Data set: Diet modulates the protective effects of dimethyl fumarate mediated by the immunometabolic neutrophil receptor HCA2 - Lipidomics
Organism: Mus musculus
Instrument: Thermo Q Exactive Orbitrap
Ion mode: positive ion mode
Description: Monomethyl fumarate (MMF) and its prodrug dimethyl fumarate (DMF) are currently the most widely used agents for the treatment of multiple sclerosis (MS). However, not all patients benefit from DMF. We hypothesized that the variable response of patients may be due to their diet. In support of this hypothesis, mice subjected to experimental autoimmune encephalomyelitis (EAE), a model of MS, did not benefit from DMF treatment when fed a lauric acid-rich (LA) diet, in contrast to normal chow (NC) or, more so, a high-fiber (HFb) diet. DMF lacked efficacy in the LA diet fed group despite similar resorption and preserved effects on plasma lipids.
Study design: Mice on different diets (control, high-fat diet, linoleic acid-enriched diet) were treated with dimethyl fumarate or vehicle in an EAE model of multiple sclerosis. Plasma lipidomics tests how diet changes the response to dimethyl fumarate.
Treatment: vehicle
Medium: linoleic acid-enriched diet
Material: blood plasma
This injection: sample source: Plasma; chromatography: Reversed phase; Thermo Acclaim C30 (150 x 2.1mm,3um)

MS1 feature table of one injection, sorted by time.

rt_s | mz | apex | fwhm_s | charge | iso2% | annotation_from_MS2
891 | 824.650 | 3.6e7 | 18 | 1 | 20 | PC O-40:4, C48H90NO7P [M+H]+
891 | 903.653 | 1.4e7 | 24 | 1 | 19 |
894 | 813.684 | 1.4e9 | 18 | 1 | 15 | SM 42:2;O2, C47H93N2O6P [M+H]+
894 | 835.664 | 2.6e8 | 21 | 1 | 15 | C47H93N2NaO6P+
894 | 1648.341 | 6.1e7 | 15 | 1 | 58 |
894 | 1626.360 | 4.6e7 | 15 | 1 | 58 |
894 | 1501.945 | 1.6e7 | 18 | 1 | 40 |
894 | 1242.003 | 1.3e7 | 15 | 2 | - |
898 | 1484.919 | 3.0e7 | 15 | 1 | 41 |
902 | 816.648 | 1.1e8 | 30 | 1 | 14 | C46H90NO8P [M+H]+
902 | 772.274 | 1.5e7 | 14 | 1 | - |
905 | 790.632 | 5.6e7 | 17 | 1 | 14 |
905 | 838.629 | 2.0e7 | 27 | 1 | - | C46H90NNaO8P+
908 | 787.670 | 1.9e8 | 16 | 1 | 14 |
908 | 809.651 | 5.1e7 | 16 | 1 | 14 |
918 | 832.664 | 6.2e7 | 13 | 1 | 15 |
918 | 792.672 | 3.0e7 | 13 | 1 | 16 |
918 | 630.619 | 1.6e7 | 13 | 1 | 11 | Cer 42:2;O2, C42H81NO3 [M+H-H2O]+
918 | 811.687 | 1.3e7 | 13 | 1 | - |
929 | 806.650 | 3.0e7 | 14 | 1 | 14 |
929 | 766.657 | 1.4e7 | 11 | 1 | 14 | C46H89NO8 [M+H-H2O]+
938 | 815.698 | 2.2e7 | 14 | 1 | 11 |
940 | 647.461 | 2.3e7 | 11 | 1 | 11 |
962 | 801.686 | 1.1e8 | 14 | 1 | 14 |
966 | 823.667 | 3.3e7 | 14 | 1 | 14 |
977 | 820.663 | 2.1e7 | 10 | 1 | 14 |
980 | 780.670 | 1.3e7 | 13 | 1 | 14 | C47H91NO8 [M+H-H2O]+
983 | 656.581 | 1.3e9 | 14 | 1 | 11 | TG 36:0, C39H74O6 [M+NH4]+
983 | 1300.084 | 4.1e8 | 14 | 1 | 39 |
983 | 439.377 | 3.1e8 | 11 | 1 | 5 |
983 | 661.535 | 2.9e8 | 14 | 1 | 11 | C39H74NaO6+
983 | 1295.129 | 1.2e8 | 11 | 1 | 39 | C78H152NO12+
983 | 677.509 | 2.4e7 | 14 | 1 | 13 |
983 | 684.611 | 2.1e7 | 17 | 1 | 12 |
986 | 467.408 | 4.7e7 | 11 | 1 | 5 | C29H55O4+
986 | 411.345 | 1.7e7 | 11 | 1 | 4 |
991 | 802.665 | 1.5e7 | 19 | 1 | 17 |
991 | 1326.099 | 1.4e7 | 14 | 1 | 41 |
994 | 630.618 | 3.6e7 | 11 | 1 | 11 | Cer 42:2;O2, C42H81NO3 [M+H-H2O]+
994 | 670.610 | 3.4e7 | 11 | 1 | 12 |
994 | 682.597 | 3.0e7 | 16 | 1 | - | TG 38:1, C41H76O6 [M+NH4]+
994 | 687.552 | 2.5e7 | 13 | 1 | 12 |
994 | 1309.159 | 2.0e7 | 11 | 1 | - |
994 | 648.629 | 1.7e7 | 11 | 1 | 12 | Cer 42:2;O2, C42H81NO3 [M+H]+
1005 | 713.569 | 2.3e7 | 14 | 1 | 13 |
1005 | 708.614 | 1.9e7 | 14 | 1 | 14 | TG 40:2, C43H78O6 [M+NH4]+
1008 | 815.701 | 2.3e8 | 14 | 1 | 15 | C47H96N2O6P+
1008 | 837.681 | 7.2e7 | 14 | 1 | 15 |
1018 | 834.680 | 3.3e7 | 11 | 1 | 15 |
1018 | 794.688 | 1.5e7 | 11 | 1 | 15 | C48H93NO8 [M+H-H2O]+
1044 | 658.612 | 1.9e7 | 10 | 1 | 10 |
1051 | 765.601 | 1.4e7 | 8 | 1 | 14 |
1052 | 760.645 | 1.6e7 | 12 | 1 | 13 | TG 44:4, C47H82O6 [M+NH4]+
1060 | 684.613 | 1.7e9 | 10 | 1 | 12 | TG 38:0, C41H78O6 [M+NH4]+
1060 | 467.408 | 5.2e8 | 10 | 1 | 6 | C29H55O4+
1060 | 1356.147 | 4.3e8 | 13 | 1 | 43 |
1060 | 689.567 | 3.0e8 | 16 | 1 | 11 | C41H78NaO6+
1060 | 1351.192 | 2.1e8 | 10 | 1 | 43 |
1060 | 439.377 | 1.7e8 | 10 | 1 | 5 |
1060 | 705.540 | 2.0e7 | 16 | 1 | 14 |
1062 | 710.627 | 2.4e8 | 12 | 1 | 15 | TG 40:1, C43H80O6 [M+NH4]+
1062 | 1382.161 | 7.5e7 | 12 | 1 | 49 |
1062 | 495.440 | 4.9e7 | 12 | 1 | 6 |
1062 | 493.424 | 4.6e7 | 10 | 1 | - |
1062 | 521.455 | 3.9e7 | 12 | 1 | - | C33H62O5 [M+H-H2O]+
1062 | 1377.206 | 2.8e7 | 10 | 1 | 46 |
1065 | 715.583 | 5.9e7 | 14 | 1 | 12 | C43H80O6 [M+Na]+
1065 | 411.346 | 1.6e7 | 10 | 1 | - |
1070 | 1408.178 | 2.8e7 | 10 | 1 | 45 |
1072 | 736.645 | 1.7e8 | 9 | 1 | 13 |
1072 | 741.599 | 1.1e8 | 11 | 1 | 13 | C45H82NaO6+
1072 | 519.440 | 4.5e7 | 9 | 1 | - |
1072 | 1460.210 | 1.7e7 | 9 | 1 | 53 |
1079 | 672.627 | 4.1e7 | 11 | 1 | 11 |
1079 | 632.634 | 3.2e7 | 11 | 1 | 11 |
1079 | 650.645 | 1.5e7 | 11 | 1 | 11 | Cer 42:1;O2, C42H83NO3 [M+H]+
1093 | 812.678 | 1.4e7 | 9 | 1 | 17 | TG 48:6, C51H86O6 [M+NH4]+
1093 | 817.633 | 1.4e7 | 9 | 1 | 17 |
1105 | 817.610 | 8.0e7 | 10 | 1 | 18 |
1105 | 812.655 | 5.3e7 | 10 | 1 | 18 |
1105 | 795.629 | 4.4e7 | 10 | 1 | 19 |
1112 | 793.632 | 1.4e7 | 10 | 1 | - |
1117 | 788.676 | 1.6e7 | 14 | 1 | - | TG 46:4, C49H86O6 [M+NH4]+
1121 | 467.409 | 2.1e8 | 9 | 1 | 5 | C29H55O4+
1123 | 712.644 | 1.7e9 | 12 | 1 | 13 |
1123 | 738.659 | 1.1e9 | 12 | 1 | 14 |
1123 | 495.440 | 5.2e8 | 10 | 1 | 7 |
1123 | 521.456 | 3.4e8 | 12 | 1 | 7 | C33H62O5 [M+H-H2O]+
1123 | 1412.210 | 2.1e8 | 12 | 1 | 49 |
1123 | 717.599 | 2.0e8 | 17 | 1 | 14 |
1123 | 1438.225 | 1.8e8 | 12 | 1 | 53 |
1123 | 439.377 | 1.5e8 | 10 | 1 | 4 | C27H52O5 [M+H-H2O]+
1123 | 1407.255 | 1.5e8 | 12 | 1 | 51 | C86H168NO12+
1123 | 743.614 | 1.4e8 | 15 | 1 | 13 |
1123 | 1433.270 | 1.2e8 | 12 | 1 | 49 |
1123 | 1459.285 | 2.7e7 | 13 | 1 | 49 |
1123 | 493.424 | 2.1e7 | 10 | 1 | - | C31H57O4+
1125 | 549.487 | 1.5e7 | 8 | 1 | - | C35H66O5 [M+H-H2O]+
1126 | 523.471 | 1.9e7 | 9 | 1 | 9 |
1129 | 1464.240 | 4.9e7 | 17 | 1 | 51 |
1132 | 764.675 | 2.4e8 | 9 | 1 | 16 |
1132 | 769.630 | 9.5e7 | 13 | 1 | 14 |
1132 | 547.471 | 2.8e7 | 9 | 1 | - |
1132 | 519.440 | 2.2e7 | 9 | 1 | - |
1132 | 1490.256 | 1.7e7 | 9 | 1 | 59 |
1132 | 1516.272 | 1.4e7 | 8 | 1 | 52 |
1134 | 790.691 | 2.3e7 | 12 | 1 | 28 | TG 46:3, C49H88O6 [M+NH4]+
1148 | 866.725 | 1.3e7 | 11 | 1 | 22 |
1150 | 840.709 | 1.9e7 | 10 | 1 | - | TG 50:6, C53H90O6 [M+NH4]+
1150 | 845.664 | 1.6e7 | 10 | 1 | - | C53H90NaO6+
1165 | 847.679 | 1.5e7 | 10 | 1 | 18 |
1167 | 842.723 | 2.1e7 | 26 | 1 | - | TG 50:5, C53H92O6 [M+NH4]+
1167 | 821.664 | 1.9e7 | 10 | 1 | - |
1169 | 816.708 | 2.6e7 | 11 | 1 | - | TG 48:4, C51H90O6 [M+NH4]+
1172 | 771.645 | 1.6e8 | 16 | 1 | 16 |
1174 | 766.691 | 1.4e9 | 10 | 1 | 15 | TG 44:1, C47H88O6 [M+NH4]+
1174 | 740.676 | 1.3e9 | 13 | 1 | 13 |
1174 | 495.440 | 2.3e8 | 13 | 1 | 7 |
1174 | 549.487 | 2.0e8 | 10 | 1 | - | C35H66O5 [M+H-H2O]+
1174 | 521.456 | 1.8e8 | 10 | 1 | - | C33H62O5 [M+H-H2O]+
1174 | 467.409 | 1.8e8 | 10 | 1 | 5 |
1174 | 745.630 | 1.6e8 | 15 | 1 | 14 |
1174 | 1494.287 | 1.5e8 | 10 | 1 | 53 |
1174 | 1489.333 | 1.1e8 | 10 | 1 | 56 |
1174 | 1463.317 | 9.2e7 | 13 | 1 | 56 |
1174 | 1520.303 | 7.9e7 | 13 | 1 | 60 |
1174 | 1515.348 | 6.0e7 | 13 | 1 | 60 |
1174 | 493.424 | 2.4e7 | 13 | 1 | - | C31H57O4+
1177 | 523.471 | 2.6e8 | 13 | 1 | 7 |
1177 | 1468.272 | 1.4e8 | 13 | 1 | 49 |
1177 | 439.377 | 2.0e7 | 10 | 1 | - | C27H52O5 [M+H-H2O]+
1179 | 792.706 | 3.7e8 | 15 | 1 | 16 |
1179 | 1546.318 | 3.3e7 | 15 | 1 | 55 |
1179 | 575.502 | 2.7e7 | 18 | 1 | - | C37H67O4+
1179 | 547.471 | 2.2e7 | 13 | 1 | - | C35H64O5 [M+H-H2O]+
1179 | 1541.364 | 1.6e7 | 15 | 1 | 55 |
1179 | 601.518 | 1.5e7 | 11 | 1 | - |
1182 | 818.722 | 2.3e8 | 13 | 1 | 18 |
1182 | 797.662 | 7.8e7 | 12 | 1 | 15 |
1182 | 823.677 | 4.6e7 | 15 | 1 | 17 |
1182 | 868.737 | 2.7e7 | 13 | 1 | - |
1182 | 519.440 | 2.3e7 | 11 | 1 | - |
1182 | 1572.334 | 1.6e7 | 11 | 1 | 57 |
1194 | 894.755 | 3.5e7 | 12 | 1 | - |
1194 | 899.710 | 1.8e7 | 12 | 1 | - |
1197 | 920.770 | 2.6e7 | 19 | 1 | - | TG 56:8, C59H98O6 [M+NH4]+
1197 | 780.708 | 2.0e7 | 11 | 1 | 18 | TG 45:1, C48H90O6 [M+NH4]+
1197 | 754.692 | 1.6e7 | 11 | 1 | 14 | TG 43:0, C46H88O6 [M+NH4]+
1200 | 844.739 | 6.1e7 | 31 | 1 | - | TG 50:4, C53H94O6 [M+NH4]+
1200 | 849.694 | 3.0e7 | 23 | 1 | - |
1203 | 946.786 | 2.6e7 | 18 | 1 | - |
1208 | 870.754 | 7.3e7 | 21 | 1 | - |
1208 | 875.709 | 3.4e7 | 16 | 1 | - |
1208 | 901.725 | 2.7e7 | 10 | 1 | - |
1213 | 549.487 | 1.7e8 | 13 | 1 | - | C35H66O5 [M+H-H2O]+
1213 | 799.677 | 1.5e8 | 16 | 1 | 17 |
1213 | 825.692 | 1.0e8 | 19 | 1 | - |
1213 | 603.534 | 6.8e7 | 13 | 1 | 10 | C39H72O5 [M+H-H2O]+
1216 | 794.723 | 1.7e9 | 10 | 1 | 16 |
1216 | 820.738 | 1.2e9 | 16 | 1 | 17 |
1216 | 768.707 | 9.3e8 | 13 | 1 | 14 |
1216 | 521.456 | 2.3e8 | 10 | 1 | - | C33H62O5 [M+H-H2O]+
1216 | 495.440 | 1.9e8 | 10 | 1 | 6 |
1216 | 577.518 | 1.4e8 | 10 | 1 | 8 |
1216 | 523.472 | 1.3e8 | 13 | 1 | 8 |
1216 | 1576.366 | 1.0e8 | 10 | 1 | 59 |
1216 | 1571.411 | 9.5e7 | 10 | 1 | 59 |
1216 | 1550.350 | 8.2e7 | 10 | 1 | 61 |
1216 | 1545.396 | 7.7e7 | 10 | 1 | 62 |
1216 | 1597.426 | 7.3e7 | 10 | 1 | 66 |
1216 | 1602.381 | 7.3e7 | 16 | 1 | 65 |
1216 | 972.800 | 3.7e7 | 13 | 1 | - | TG 60:10, C63H102O6 [M+NH4]+
1216 | 1524.335 | 3.6e7 | 11 | 1 | 60 |
1216 | 1519.380 | 3.3e7 | 11 | 1 | 65 |
1216 | 1623.442 | 2.8e7 | 13 | 1 | 75 |
1218 | 846.753 | 6.3e8 | 13 | 1 | 18 | TG 50:3, C53H96O6 [M+NH4]+
1218 | 896.769 | 1.5e8 | 19 | 1 | - | C57H102NO6+
1218 | 551.503 | 9.3e7 | 16 | 1 | 8 |
1218 | 773.662 | 8.2e7 | 16 | 1 | 15 |
1218 | 575.503 | 6.1e7 | 16 | 1 | - |
1218 | 547.471 | 4.7e7 | 13 | 1 | - |
1218 | 1628.397 | 3.0e7 | 19 | 1 | 81 |
1218 | 467.409 | 2.2e7 | 11 | 1 | - | C29H55O4+
1218 | 1649.456 | 1.8e7 | 13 | 1 | 52 |
1221 | 1654.411 | 1.9e7 | 13 | 1 | 63 |
1221 | 573.487 | 1.3e7 | 16 | 1 | - |
1224 | 851.708 | 6.6e7 | 16 | 1 | - |
1226 | 948.800 | 2.1e8 | 14 | 1 | - |
1226 | 922.785 | 1.7e8 | 22 | 1 | - | TG 56:7, C59H100O6 [M+NH4]+
1226 | 953.755 | 4.4e7 | 14 | 1 | - |
1226 | 927.740 | 4.0e7 | 17 | 1 | - |
1229 | 808.738 | 4.5e7 | 14 | 1 | 17 |
1229 | 839.709 | 1.6e7 | 14 | 1 | 15 |
1232 | 872.770 | 3.8e8 | 25 | 1 | - |
1232 | 877.725 | 8.2e7 | 17 | 1 | - | C55H98O6 [M+Na]+
1232 | 860.770 | 3.6e7 | 14 | 1 | 20 | TG 51:3, C54H98O6 [M+NH4]+
1232 | 782.723 | 2.2e7 | 11 | 1 | 14 | TG 45:0, C48H92O6 [M+NH4]+
1235 | 898.785 | 4.4e8 | 17 | 1 | - | TG 54:5, C57H100O6 [M+NH4]+
1235 | 974.816 | 1.1e8 | 11 | 1 | - | TG 60:9, C63H104O6 [M+NH4]+
1235 | 903.740 | 7.9e7 | 14 | 1 | - |
1235 | 979.772 | 1.8e7 | 11 | 1 | - |
1235 | 1077.929 | 1.6e7 | 17 | 1 | 24 |
1235 | 936.800 | 1.5e7 | 11 | 1 | - | TG 57:7, C60H102O6 [M+NH4]+
1238 | 924.801 | 4.2e8 | 19 | 1 | - |
1238 | 929.755 | 7.6e7 | 11 | 1 | 23 |
1240 | 834.754 | 7.6e7 | 25 | 1 | - | TG 49:2, C52H96O6 [M+NH4]+
1240 | 1665.488 | 5.8e7 | 8 | 1 | - |
1243 | 848.770 | 2.4e9 | 14 | 1 | 18 | TG 50:2, C53H98O6 [M+NH4]+
1243 | 822.755 | 1.4e9 | 14 | 1 | 17 |
1243 | 829.798 | 1.2e9 | 11 | 1 | 16 |
1243 | 549.487 | 3.0e8 | 14 | 1 | - |
1243 | 570.547 | 2.3e8 | 11 | 1 | 7 |
1243 | 523.472 | 1.7e8 | 14 | 1 | 7 | C33H64O5 [M+H-H2O]+
1243 | 853.725 | 1.2e8 | 16 | 1 | - | C53H98O6 [M+Na]+
1243 | 1653.490 | 9.8e7 | 11 | 1 | 71 |
1243 | 1679.506 | 9.0e7 | 14 | 1 | 75 |
1243 | 828.792 | 7.0e7 | 11 | - | - |
1243 | 604.538 | 6.5e7 | 14 | - | - |
1243 | 1658.444 | 4.6e7 | 16 | 1 | 56 |
1243 | 1684.459 | 4.6e7 | 14 | 1 | 72 |
1243 | 1634.521 | 3.8e7 | 8 | 1 | 69 |
1243 | 1640.475 | 2.2e7 | 17 | 1 | - |
1243 | 1691.503 | 2.0e7 | 14 | 1 | 65 |
1246 | 874.785 | 1.9e9 | 16 | 1 | 20 |
1246 | 796.739 | 4.3e8 | 13 | 1 | 16 | TG 46:0, C49H94O6 [M+NH4]+
1246 | 950.816 | 4.0e8 | 13 | 1 | - |
1246 | 577.519 | 2.0e8 | 16 | 1 | - |
1246 | 575.503 | 1.9e8 | 16 | 1 | - |
1246 | 1705.521 | 7.5e7 | 14 | 1 | 68 |
1246 | 827.710 | 6.8e7 | 16 | 1 | 23 | C51H96O6 [M+Na]+
1246 | 1627.475 | 5.5e7 | 11 | 1 | 72 |
1246 | 551.504 | 5.3e7 | 16 | 1 | - |
1246 | 1731.536 | 4.4e7 | 13 | 1 | 78 |
1246 | 1710.473 | 3.6e7 | 16 | 1 | 79 |
1246 | 1632.429 | 3.1e7 | 11 | 1 | - |
1246 | 912.801 | 2.8e7 | 13 | 1 | - | C58H106NO6+
1246 | 886.785 | 2.6e7 | 22 | 1 | - | C56H104NO6+
1246 | 495.440 | 2.2e7 | 13 | 1 | - |
1246 | 1601.459 | 2.0e7 | 11 | - | - |
1246 | 521.456 | 1.4e7 | 11 | 1 | - | C33H62O5 [M+H-H2O]+
1249 | 879.740 | 9.9e7 | 16 | 1 | - | C55H100O6 [M+Na]+
1249 | 601.519 | 8.3e7 | 14 | 1 | - |
1249 | 1736.486 | 2.8e7 | 13 | 1 | 68 |
1249 | 801.694 | 2.7e7 | 16 | 1 | 16 | C49H94NaO6+
1249 | 955.772 | 2.4e7 | 13 | 1 | - |
1249 | 1762.501 | 1.4e7 | 16 | 1 | 66 |
1251 | 976.832 | 5.1e7 | 14 | 1 | - | C63H110NO6+
1251 | 938.816 | 1.7e7 | 14 | 1 | - | TG 57:6, C60H104O6 [M+NH4]+
1254 | 688.602 | 4.8e7 | 14 | 1 | - | CE 20:5, C47H74O2 [M+NH4]+
1254 | 1002.848 | 1.6e7 | 19 | 1 | - | TG 62:9, C65H108O6 [M+NH4]+
1254 | 1783.565 | 1.4e7 | 16 | 1 | 88 |
1257 | 900.801 | 1.1e9 | 19 | 1 | - |
1257 | 926.816 | 1.0e9 | 11 | 1 | - |
1257 | 862.786 | 2.2e8 | 11 | 1 | 19 |
1257 | 905.756 | 1.2e8 | 14 | 1 | - |
1257 | 931.771 | 1.1e8 | 11 | 1 | - |
1257 | 888.801 | 9.4e7 | 14 | 1 | - |
1257 | 836.770 | 7.0e7 | 11 | 1 | 19 | TG 49:1, C52H98O6 [M+NH4]+
1257 | 627.534 | 3.1e7 | 11 | 1 | - |
1257 | 867.741 | 2.1e7 | 11 | 1 | - |
1257 | 563.503 | 1.8e7 | 14 | 1 | - | C36H67O4+
1257 | 1814.537 | 1.7e7 | 8 | 1 | 82 |
1257 | 1809.583 | 1.6e7 | 8 | 1 | 82 |
1257 | 1788.519 | 1.4e7 | 14 | 1 | 99 |
1259 | 952.831 | 3.2e8 | 11 | 1 | - | TG 58:6, C61H106O6 [M+NH4]+
1259 | 978.847 | 5.6e7 | 14 | 1 | - | TG 60:7, C63H108O6 [M+NH4]+
1259 | 914.816 | 3.6e7 | 14 | 1 | - |
1259 | 957.787 | 3.6e7 | 11 | 1 | - |
1259 | 810.754 | 2.2e7 | 14 | 1 | 15 |
1262 | 714.618 | 1.1e9 | 11 | 1 | 15 | CE 22:6, C49H76O2 [M+NH4]+
1262 | 907.770 | 2.0e8 | 16 | 1 | - |
1262 | 719.573 | 1.4e8 | 8 | 1 | 16 |
1262 | 1283.140 | 6.2e7 | 8 | 1 | - |
1262 | 697.592 | 2.9e7 | 8 | 1 | - |
1262 | 1578.341 | 1.3e7 | 13 | 1 | - |
1265 | 902.816 | 2.3e9 | 13 | 1 | 20 |
1265 | 603.534 | 4.7e8 | 13 | 1 | 10 | C39H72O5 [M+H-H2O]+
1265 | 881.756 | 2.7e8 | 16 | 1 | 19 | C55H102O6 [M+Na]+
1265 | 1573.385 | 1.7e7 | 10 | 1 | - |
1265 | 1787.598 | 1.4e7 | 13 | 1 | 67 |
1268 | 876.802 | 5.1e9 | 13 | 1 | 19 |
1268 | 850.786 | 1.3e9 | 10 | 1 | 18 |
1268 | 577.519 | 6.8e8 | 13 | 1 | 8 |
1268 | 551.503 | 1.0e8 | 13 | 1 | 6 |
1268 | 1735.568 | 9.5e7 | 10 | 1 | 78 |
1268 | 855.741 | 7.7e7 | 13 | 1 | 19 |
1268 | 1740.523 | 6.3e7 | 10 | 1 | 76 |
1268 | 1761.584 | 4.8e7 | 13 | 1 | 79 |
1268 | 1766.537 | 3.5e7 | 13 | 1 | 82 |
1268 | 1714.507 | 3.5e7 | 10 | 1 | - |
1268 | 1792.552 | 1.8e7 | 13 | 1 | - |
1268 | 859.774 | 1.5e7 | 13 | 1 | 34 | C55H102O6 [M+H]+
1270 | 928.832 | 4.8e8 | 13 | 1 | - |
1270 | 824.770 | 2.1e8 | 10 | 1 | 17 |
1270 | 664.603 | 1.6e8 | 8 | 1 | - | CE 18:3, C45H74O2 [M+NH4]+
1270 | 1311.171 | 4.6e7 | 13 | 1 | 48 |
1270 | 933.787 | 3.4e7 | 13 | 1 | - |
1270 | 629.550 | 2.3e7 | 13 | 1 | - |
1270 | 829.726 | 1.6e7 | 10 | 1 | - |
1273 | 954.847 | 1.4e8 | 13 | 1 | - |
1273 | 1259.139 | 2.2e7 | 10 | 1 | 47 |
1275 | 690.618 | 2.5e9 | 14 | 1 | 14 | CE 20:4, C47H76O2 [M+NH4]+
1275 | 1363.205 | 1.9e9 | 14 | 1 | 54 |
1275 | 890.817 | 8.8e7 | 14 | 1 | 22 | TG 53:2, C56H104O6 [M+NH4]+
1275 | 673.592 | 8.1e7 | 11 | 1 | - |
1275 | 1041.936 | 4.6e7 | 11 | 1 | 36 |
1275 | 916.831 | 4.2e7 | 16 | 1 | 33 | TG 55:3, C58H106O6 [M+NH4]+
1278 | 695.573 | 3.0e8 | 21 | 1 | 13 |
1278 | 1368.155 | 6.0e7 | 16 | 1 | 57 |
1278 | 2035.785 | 5.3e7 | 11 | 1 | - |
1278 | 864.801 | 3.8e7 | 14 | 1 | 20 | TG 51:1, C54H102O6 [M+NH4]+
1278 | 980.859 | 1.5e7 | 32 | 1 | - |
1281 | 1389.218 | 1.4e8 | 8 | 1 | 58 |
1284 | 904.833 | 1.2e9 | 11 | 1 | 22 |
1284 | 930.848 | 5.7e8 | 11 | 1 | 22 |
1284 | 716.634 | 2.6e8 | 11 | 1 | 15 | CE 22:5, C49H78O2 [M+NH4]+
1284 | 909.787 | 1.3e8 | 11 | 1 | 20 |
1284 | 605.550 | 1.0e8 | 11 | 1 | 11 | C39H73O4+
1284 | 721.589 | 7.1e7 | 11 | 1 | 14 |
1284 | 935.803 | 5.5e7 | 11 | 1 | - |
1284 | 631.566 | 4.7e7 | 11 | 1 | 11 | C41H75O4+
1284 | 1351.204 | 2.9e7 | 17 | - | - |
1284 | 1353.212 | 1.7e7 | 11 | - | - |
1284 | 1582.371 | 1.4e7 | 14 | - | - |
1286 | 878.817 | 6.3e8 | 8 | 1 | 20 |
1286 | 1313.188 | 1.4e8 | 11 | 1 | - |
1286 | 852.801 | 1.1e8 | 11 | 1 | 19 |
1286 | 883.772 | 6.4e7 | 11 | 1 | - |
1286 | 956.862 | 5.1e7 | 14 | 1 | - | TG 58:4, C61H110O6 [M+NH4]+
1286 | 1339.202 | 4.2e7 | 11 | 1 | - |
1286 | 579.535 | 3.0e7 | 14 | 1 | - | C37H71O4+
1286 | 1301.187 | 2.4e7 | 8 | - | - |
1286 | 678.618 | 2.0e7 | 11 | - | - |
1286 | 982.878 | 1.9e7 | 11 | 1 | 34 | TG 60:5, C63H112O6 [M+NH4]+
1286 | 857.757 | 1.4e7 | 11 | 1 | - |
1289 | 640.602 | 1.9e8 | 8 | 1 | - |
1289 | 991.920 | 5.7e7 | 8 | 1 | - |
1289 | 1294.142 | 3.3e7 | 16 | 1 | 45 |
1289 | 1943.724 | 1.3e7 | 16 | 1 | - |
1292 | 369.351 | 2.2e9 | 14 | 1 | 4 | C27H45+
1292 | 666.618 | 1.8e9 | 14 | 1 | 13 | CE 18:2, C45H76O2 [M+NH4]+
1292 | 1315.204 | 1.2e9 | 14 | 1 | 51 | C90H156NO4+
1292 | 1289.189 | 9.8e8 | 11 | 1 | 47 |
1292 | 671.573 | 1.4e8 | 16 | 1 | - |
1292 | 1237.157 | 1.3e8 | 11 | 1 | 41 |
1292 | 1017.936 | 1.1e8 | 14 | 1 | 31 |
1292 | 1911.755 | 1.0e8 | 11 | 1 | 102 |
1292 | 1937.770 | 8.4e7 | 14 | 1 | 104 |
1292 | 1963.786 | 6.4e7 | 14 | 1 | - |
1292 | 1859.724 | 4.4e7 | 11 | 1 | 95 |
1292 | 1320.156 | 3.7e7 | 16 | 1 | 49 |
1292 | 1273.166 | 2.5e7 | 11 | - | - |
1292 | 649.592 | 2.2e7 | 11 | 1 | - |
1292 | 1298.177 | 1.9e7 | 14 | 1 | 52 | C90H153O4+
1295 | 1211.141 | 3.2e7 | 11 | - | - |
1295 | 1833.709 | 1.6e7 | 11 | 1 | - |
1295 | 614.587 | 1.6e7 | 11 | 1 | 12 |
1297 | 692.634 | 6.5e8 | 13 | 1 | 14 | CE 20:3, C47H78O2 [M+NH4]+
1297 | 1341.219 | 5.7e8 | 11 | 1 | 53 |
1297 | 876.801 | 3.3e7 | 11 | 1 | - | TG 52:2, C55H102O6 [M+NH4]+
1297 | 1989.801 | 3.0e7 | 11 | 1 | 107 |
1297 | 1043.952 | 2.4e7 | 11 | 1 | 30 |
1297 | 675.607 | 2.1e7 | 13 | 1 | 14 |
1297 | 902.816 | 1.4e7 | 11 | 1 | - | TG 54:3, C57H104O6 [M+NH4]+
1300 | 1367.234 | 2.4e8 | 11 | 1 | 53 |
1300 | 697.589 | 1.6e8 | 13 | 1 | 13 |
1300 | 1346.172 | 4.1e7 | 13 | 1 | 57 |
1300 | 1372.188 | 2.8e7 | 11 | 1 | 55 |
1300 | 958.879 | 2.7e7 | 14 | 1 | 26 |
1303 | 906.848 | 9.0e7 | 11 | 1 | 21 |
1303 | 932.864 | 7.5e7 | 11 | 1 | 23 | TG 56:2, C59H110O6 [M+NH4]+
1303 | 1329.220 | 5.7e7 | 11 | 1 | - |
1303 | 1304.208 | 5.1e7 | 11 | 1 | 24 |
1305 | 880.833 | 3.9e7 | 12 | 1 | 19 | TG 52:0, C55H106O6 [M+NH4]+
1308 | 680.633 | 2.5e7 | 17 | 1 | 14 |
1311 | 1326.277 | 6.3e8 | 11 | 1 | 48 |
1311 | 1969.834 | 2.7e8 | 8 | - | - |
1311 | 1976.886 | 1.6e8 | 8 | 1 | - |
1311 | 675.677 | 1.1e8 | 11 | 1 | 14 |
1311 | 1325.271 | 4.2e7 | 8 | - | - |
1311 | 1331.229 | 3.4e7 | 23 | 1 | 44 |
1311 | 1985.933 | 3.4e7 | 8 | - | - |
1311 | 1026.996 | 2.9e7 | 11 | 1 | 27 |
1311 | 1309.251 | 2.8e7 | 14 | 1 | 40 |
1311 | 1981.823 | 1.7e7 | 12 | 1 | 52 |
1314 | 1319.236 | 1.5e9 | 11 | 1 | 50 |
1314 | 369.351 | 1.3e9 | 14 | 1 | 4 | C27H45+
1314 | 668.634 | 5.6e8 | 11 | 1 | 13 | CE 18:1, C45H78O2 [M+NH4]+
1314 | 1019.952 | 1.5e8 | 11 | 1 | 32 |
1314 | 1324.188 | 7.4e7 | 14 | 1 | 53 |
1314 | 1302.209 | 6.8e7 | 11 | 1 | - |
1314 | 673.590 | 6.6e7 | 14 | 1 | - |
1314 | 1974.789 | 2.7e7 | 14 | - | - |
1314 | 1346.249 | 1.7e7 | 11 | 1 | 26 |
1317 | 1293.221 | 7.0e8 | 11 | 1 | 47 |
1317 | 1943.818 | 1.5e8 | 11 | 1 | - |
1317 | 1300.263 | 9.8e7 | 11 | 1 | 43 |
1317 | 1276.194 | 5.4e7 | 11 | 1 | 46 |
1317 | 1950.867 | 4.8e7 | 8 | 1 | 109 |
1317 | 1948.766 | 2.8e7 | 11 | 1 | 63 |
